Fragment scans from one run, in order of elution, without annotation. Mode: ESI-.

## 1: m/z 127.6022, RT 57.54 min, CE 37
#1 51.216 100
#2 52.636 94

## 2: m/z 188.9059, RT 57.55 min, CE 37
#1 51.518 63
#2 57.438 59
#3 62.123 58
#4 68.158 59
#5 72.415 81
#6 116.684 69
#7 126.906 100
#8 152.744 57

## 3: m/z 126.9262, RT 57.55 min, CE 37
#1 126.905 100
#2 127.049 1

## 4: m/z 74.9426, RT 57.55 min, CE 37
#1 72.993 100

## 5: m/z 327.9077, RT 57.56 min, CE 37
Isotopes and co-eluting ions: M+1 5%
#1 70.867 4
#2 97.383 1
#3 126.905 100
#4 254.818 2

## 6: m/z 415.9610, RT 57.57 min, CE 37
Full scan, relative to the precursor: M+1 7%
#1 68.614 2
#2 72.355 2
#3 72.358 5
#4 126.905 100
#5 294.748 3
#6 338.574 3

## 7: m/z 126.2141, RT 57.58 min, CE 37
#1 51.429 26
#2 52.658 27
#3 66.525 30
#4 72.558 47
#5 73.781 27
#6 112.647 34
#7 126.215 100

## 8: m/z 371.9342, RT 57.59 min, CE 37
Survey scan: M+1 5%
#1 126.905 100

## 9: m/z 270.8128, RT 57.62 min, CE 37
#1 70.826 5
#2 97.382 1
#3 126.905 100
#4 270.814 1

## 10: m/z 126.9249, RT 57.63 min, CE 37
#1 126.905 100
#2 127.050 1

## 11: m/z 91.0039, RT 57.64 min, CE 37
#1 54.660 24
#2 65.495 23
#3 71.135 100
#4 71.139 37

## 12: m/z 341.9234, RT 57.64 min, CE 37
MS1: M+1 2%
#1 63.161 2
#2 65.574 2
#3 67.183 2
#4 107.880 2
#5 126.905 100
#6 196.479 2

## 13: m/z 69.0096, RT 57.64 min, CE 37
#1 51.460 58
#2 69.010 100

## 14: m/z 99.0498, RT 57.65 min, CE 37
#1 82.954 100

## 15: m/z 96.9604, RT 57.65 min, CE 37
#1 51.651 3
#2 53.846 3
#3 65.272 3
#4 70.160 3
#5 78.959 3
#6 79.957 3
#7 96.960 100

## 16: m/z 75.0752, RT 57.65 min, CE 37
#1 72.993 100

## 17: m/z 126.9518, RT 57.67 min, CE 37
#1 126.905 100
#2 127.050 1

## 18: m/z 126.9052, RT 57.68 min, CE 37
#1 126.905 100

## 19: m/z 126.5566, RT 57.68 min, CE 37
#1 126.905 100

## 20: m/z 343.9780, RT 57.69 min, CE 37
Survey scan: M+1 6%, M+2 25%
#1 56.757 2
#2 66.380 2
#3 72.341 9
#4 82.955 3
#5 98.949 100

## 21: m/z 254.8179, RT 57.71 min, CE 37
#1 67.285 2
#2 121.544 2
#3 126.905 100
#4 161.963 2
#5 177.389 2
#6 200.424 2
#7 221.706 3
#8 254.819 12

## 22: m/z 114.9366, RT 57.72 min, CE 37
#1 50.373 2
#2 55.563 2
#3 57.140 2
#4 71.014 2
#5 72.413 4
#6 80.981 2
#7 114.937 100

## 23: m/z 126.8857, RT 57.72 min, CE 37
#1 126.905 100

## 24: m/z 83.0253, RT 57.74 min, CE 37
#1 58.626 5
#2 72.704 8
#3 73.368 5
#4 83.025 100

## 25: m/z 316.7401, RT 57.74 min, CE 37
#1 88.359 2
#2 126.905 24
#3 130.525 3
#4 154.543 2
#5 157.540 3
#6 316.740 100

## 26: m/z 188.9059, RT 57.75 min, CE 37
#1 54.891 11
#2 174.890 100

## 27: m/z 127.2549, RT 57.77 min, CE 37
#1 126.905 100

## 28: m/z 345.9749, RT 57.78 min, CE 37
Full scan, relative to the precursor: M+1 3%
#1 66.891 9
#2 89.147 11
#3 100.947 100
#4 108.132 10
#5 120.805 11

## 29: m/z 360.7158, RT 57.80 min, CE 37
#1 56.063 6
#2 58.028 5
#3 117.904 5
#4 126.905 73
#5 176.219 6
#6 271.323 5
#7 344.230 6
#8 360.716 100

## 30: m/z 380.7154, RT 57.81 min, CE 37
#1 126.905 100
#2 380.715 12

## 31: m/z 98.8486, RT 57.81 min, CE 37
#1 82.955 100

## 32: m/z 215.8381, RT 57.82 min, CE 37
#1 50.642 2
#2 58.831 2
#3 71.609 8
#4 91.507 2
#5 121.456 2
#6 126.905 51
#7 130.424 2
#8 212.591 2
#9 215.838 100

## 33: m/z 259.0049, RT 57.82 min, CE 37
#1 89.608 83
#2 137.464 87
#3 166.794 100
#4 218.375 83

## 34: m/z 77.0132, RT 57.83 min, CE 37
#1 50.246 21
#2 53.990 20
#3 56.398 27
#4 62.711 23
#5 64.789 20
#6 64.870 25
#7 77.013 100

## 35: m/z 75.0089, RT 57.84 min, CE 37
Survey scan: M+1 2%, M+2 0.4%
#1 72.993 7
#2 75.009 100

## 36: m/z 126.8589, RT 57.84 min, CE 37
#1 126.905 100

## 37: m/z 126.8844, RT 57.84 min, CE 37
#1 126.905 100
#2 127.050 1

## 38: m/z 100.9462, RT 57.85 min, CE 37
#1 84.951 4
#2 100.946 100

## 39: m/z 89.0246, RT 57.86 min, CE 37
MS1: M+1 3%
#1 65.395 25
#2 71.968 54
#3 84.983 29
#4 89.025 100

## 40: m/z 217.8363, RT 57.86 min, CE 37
#1 57.619 4
#2 71.196 3
#3 111.135 4
#4 126.905 39
#5 145.504 4
#6 217.836 100

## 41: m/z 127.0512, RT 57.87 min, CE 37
#1 126.905 100
#2 127.048 1

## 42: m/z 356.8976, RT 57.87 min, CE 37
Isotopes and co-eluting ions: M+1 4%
#1 126.905 100

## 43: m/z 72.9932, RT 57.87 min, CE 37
#1 62.467 17
#2 63.616 17
#3 72.993 100

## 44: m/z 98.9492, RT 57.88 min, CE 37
#1 82.954 4
#2 98.949 100

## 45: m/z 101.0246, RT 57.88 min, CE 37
#1 84.951 100

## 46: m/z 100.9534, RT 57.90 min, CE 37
#1 84.951 100

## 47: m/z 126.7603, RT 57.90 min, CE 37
#1 126.905 100
#2 127.048 1

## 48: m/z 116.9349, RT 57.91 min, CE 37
#1 55.037 6
#2 73.021 10
#3 73.030 27
#4 99.009 6
#5 116.935 100

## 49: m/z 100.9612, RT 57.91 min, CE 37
#1 84.951 100

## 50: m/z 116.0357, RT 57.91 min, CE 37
#1 69.968 100
#2 73.888 79

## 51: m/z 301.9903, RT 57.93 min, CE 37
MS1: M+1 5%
#1 102.056 3
#2 126.905 100
#3 174.078 2

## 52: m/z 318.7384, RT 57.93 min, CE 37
#1 52.242 4
#2 64.314 4
#3 68.406 4
#4 103.823 6
#5 108.590 4
#6 123.451 4
#7 126.905 9
#8 147.783 4
#9 281.178 5
#10 318.739 100

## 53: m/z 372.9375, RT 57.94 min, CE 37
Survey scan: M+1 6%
#1 54.816 1
#2 59.196 1
#3 72.421 1
#4 102.294 1
#5 109.777 1
#6 126.905 100

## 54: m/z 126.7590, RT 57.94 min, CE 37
#1 126.905 100
#2 127.050 1

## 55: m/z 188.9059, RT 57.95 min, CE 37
#1 55.450 97
#2 60.115 75
#3 72.401 100
#4 84.124 86
#5 126.904 84
#6 128.056 83

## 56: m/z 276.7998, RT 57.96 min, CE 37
#1 69.018 2
#2 126.905 100
#3 253.715 3
#4 276.800 92

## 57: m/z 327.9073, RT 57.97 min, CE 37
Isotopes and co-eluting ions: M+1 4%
#1 126.905 100

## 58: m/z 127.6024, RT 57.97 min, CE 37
#1 51.374 20
#2 71.858 100
#3 112.581 25

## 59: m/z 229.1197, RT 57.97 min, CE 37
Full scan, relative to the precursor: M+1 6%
#1 58.030 61
#2 62.957 39
#3 98.942 39
#4 171.825 44
#5 229.121 100

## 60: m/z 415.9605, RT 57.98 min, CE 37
#1 91.009 3
#2 126.905 100
#3 184.060 3
#4 195.040 3
#5 268.081 4
#6 308.209 4

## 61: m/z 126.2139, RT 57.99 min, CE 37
#1 65.931 34
#2 69.501 25
#3 70.004 30
#4 126.212 100

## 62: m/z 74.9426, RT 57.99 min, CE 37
#1 72.993 100

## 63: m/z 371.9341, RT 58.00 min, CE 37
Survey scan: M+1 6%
#1 126.905 100

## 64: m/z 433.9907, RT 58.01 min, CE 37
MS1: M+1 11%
#1 71.505 20
#2 87.647 4
#3 126.905 100
#4 170.715 5
#5 175.994 4
#6 310.251 4

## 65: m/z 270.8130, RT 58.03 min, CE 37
#1 126.905 100
#2 270.813 2

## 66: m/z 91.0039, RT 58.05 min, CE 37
#1 51.250 45
#2 55.561 50
#3 72.116 100
#4 81.117 48

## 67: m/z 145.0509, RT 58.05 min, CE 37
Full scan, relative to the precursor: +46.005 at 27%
#1 54.857 74
#2 54.991 79
#3 64.551 76
#4 65.787 83
#5 71.358 74
#6 111.816 100

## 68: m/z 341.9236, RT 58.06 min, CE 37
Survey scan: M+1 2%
#1 54.719 2
#2 80.162 2
#3 92.902 2
#4 126.905 100
#5 128.259 2
#6 181.402 2
#7 185.615 2
#8 276.866 2

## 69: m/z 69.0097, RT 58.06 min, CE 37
#1 64.742 40
#2 65.257 45
#3 66.475 43
#4 69.010 100

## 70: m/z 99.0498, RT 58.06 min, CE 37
#1 82.954 100
#2 99.050 24

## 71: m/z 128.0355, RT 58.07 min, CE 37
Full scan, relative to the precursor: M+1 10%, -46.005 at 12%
#1 50.862 16
#2 55.907 16
#3 63.981 17
#4 64.617 18
#5 78.408 16
#6 85.544 16
#7 86.344 15
#8 128.036 100

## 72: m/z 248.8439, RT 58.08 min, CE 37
#1 98.949 100
#2 126.905 6
#3 248.844 16

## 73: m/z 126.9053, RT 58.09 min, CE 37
#1 126.905 100

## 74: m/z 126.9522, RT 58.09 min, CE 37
#1 126.905 100

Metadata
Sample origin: Mus musculus
Mass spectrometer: Thermo Q Exactive Plus Orbitrap
Preparation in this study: Hepatocytes extracted on dry ice with 80:20 methanol:water, dried, reconstituted in acetonitrile:methanol:water; mixed mode HILICpak VT50 2D column, Q Exactive Plus, negative ESI, full MS 65-975 m/z.
Study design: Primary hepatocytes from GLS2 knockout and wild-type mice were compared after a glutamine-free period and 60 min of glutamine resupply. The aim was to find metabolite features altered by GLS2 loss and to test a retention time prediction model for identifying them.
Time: 60 min after glutamine
Treatment: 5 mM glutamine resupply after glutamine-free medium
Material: primary hepatocytes
Genotype: wild type
Title: GLS2KO vs WT mouse hepatocytes
